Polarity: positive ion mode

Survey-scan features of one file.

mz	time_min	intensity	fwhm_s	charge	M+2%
475.129	2.64	7.6e3	2	-	-
325.839	2.64	7.1e3	2	-	-
325.670	2.64	5.9e3	2	-	-
483.936	2.64	4.7e3	2	-	-
391.008	2.65	9.9e3	2	-	-
488.000	2.65	9.5e3	2	2	-
190.089	2.65	8.6e3	2	-	-
366.901	2.65	8.0e3	2	-	-
458.255	2.65	1.6e4	3	2	-
393.210	2.66	3.6e4	2	1	-
160.043	2.66	3.3e4	2	-	-
593.910	2.66	3.0e4	2	-	-
594.109	2.66	2.7e4	2	-	-
388.254	2.66	2.6e4	2	-	-
372.098	2.66	2.5e4	2	-	-
106.064	2.66	2.2e4	2	-	-
593.706	2.66	1.8e4	3	1	-
174.054	2.66	1.8e4	2	-	-
371.227	2.66	1.6e4	2	-	-
594.309	2.66	1.6e4	2	-	-
333.089	2.66	1.5e4	2	1	-
192.047	2.66	1.3e4	2	-	-
742.128	2.66	1.2e4	2	-	-
350.455	2.66	9.8e3	1	-	-
191.081	2.66	9.3e3	2	-	-
494.926	2.66	6.1e3	2	2	-
146.059	2.66	4.8e3	1	-	-
409.184	2.66	4.4e3	1	-	-
706.657	2.67	3.0e4	2	-	-
823.264	2.67	2.5e4	2	1	-
988.107	2.67	2.2e4	2	-	-
988.309	2.67	2.2e4	2	-	-
988.506	2.67	1.7e4	2	-	-
987.912	2.67	1.7e4	2	1	-
618.450	2.67	1.6e4	2	-	-
829.922	2.67	1.6e4	2	-	-
711.644	2.67	1.2e4	2	-	-
988.713	2.67	1.2e4	2	-	-
434.066	2.67	9.3e3	2	-	-
711.358	2.67	8.6e3	2	-	-
494.271	2.67	7.9e3	2	-	-
594.507	2.67	7.6e3	2	-	-
741.884	2.67	7.2e3	2	-	-
549.517	2.67	6.7e3	3	-	-
987.709	2.67	6.5e3	2	-	-
305.092	2.67	6.2e3	2	-	-
996.102	2.67	6.0e3	2	-	-
711.930	2.67	5.7e3	2	-	-
638.305	2.67	5.3e3	2	-	-
549.288	2.67	5.3e3	2	3	-
827.590	2.67	5.0e3	2	-	-
836.242	2.67	4.4e3	2	-	-
705.799	2.67	3.0e4	2	1	-
617.696	2.67	1.7e4	2	1	-
711.511	2.67	1.2e4	3	-	-
829.753	2.67	1.1e4	2	3	-
711.796	2.67	9.6e3	2	-	-
995.703	2.67	8.9e3	2	-	-
667.091	2.67	8.7e3	2	2	-
618.582	2.67	7.6e3	2	-	-
549.404	2.67	7.1e3	2	-	-
494.016	2.67	6.9e3	3	2	-
666.845	2.67	5.8e3	2	2	-
988.114	2.68	2.0e4	3	-	-
687.318	2.68	6.7e3	2	2	-
593.575	2.68	5.0e3	1	-	-
728.214	2.68	4.9e3	3	-	-
468.759	2.68	9.1e3	2	-	-
215.125	2.68	7.5e3	3	-	-
577.345	2.68	6.7e3	2	-	-
273.951	2.68	6.2e3	5	-	-
409.724	2.68	5.7e3	3	-	-
728.387	2.68	4.9e3	3	1	-
417.700	2.69	2.2e4	2	-	-
556.265	2.69	1.8e4	2	3	-
814.914	2.69	1.7e4	2	2	-
605.307	2.69	1.4e4	2	2	-
556.596	2.69	1.2e4	3	3	-
450.501	2.69	1.1e4	2	-	-
417.951	2.69	1.1e4	2	-	-
537.613	2.69	8.2e3	2	3	-
672.350	2.69	6.7e3	2	1	-
377.147	2.69	5.5e3	1	-	-
147.090	2.69	1.2e4	4	-	-
829.996	2.69	1.0e4	2	1	-
328.158	2.69	9.6e3	2	-	-
450.248	2.69	9.5e3	3	2	-
627.291	2.69	7.0e3	3	-	-
904.422	2.69	5.0e3	2	1	-
236.995	2.69	4.8e3	1	-	-
600.329	2.69	4.4e3	2	-	-
793.183	2.70	2.1e4	2	-	-
830.396	2.70	1.7e4	3	-	-
904.822	2.70	1.0e4	2	-	-
991.222	2.70	9.7e3	2	2	-
770.958	2.70	8.8e3	2	-	-
793.787	2.70	8.6e3	2	-	-
990.977	2.70	8.4e3	2	2	-
905.026	2.70	8.3e3	3	-	-
954.450	2.70	7.8e3	2	-	-
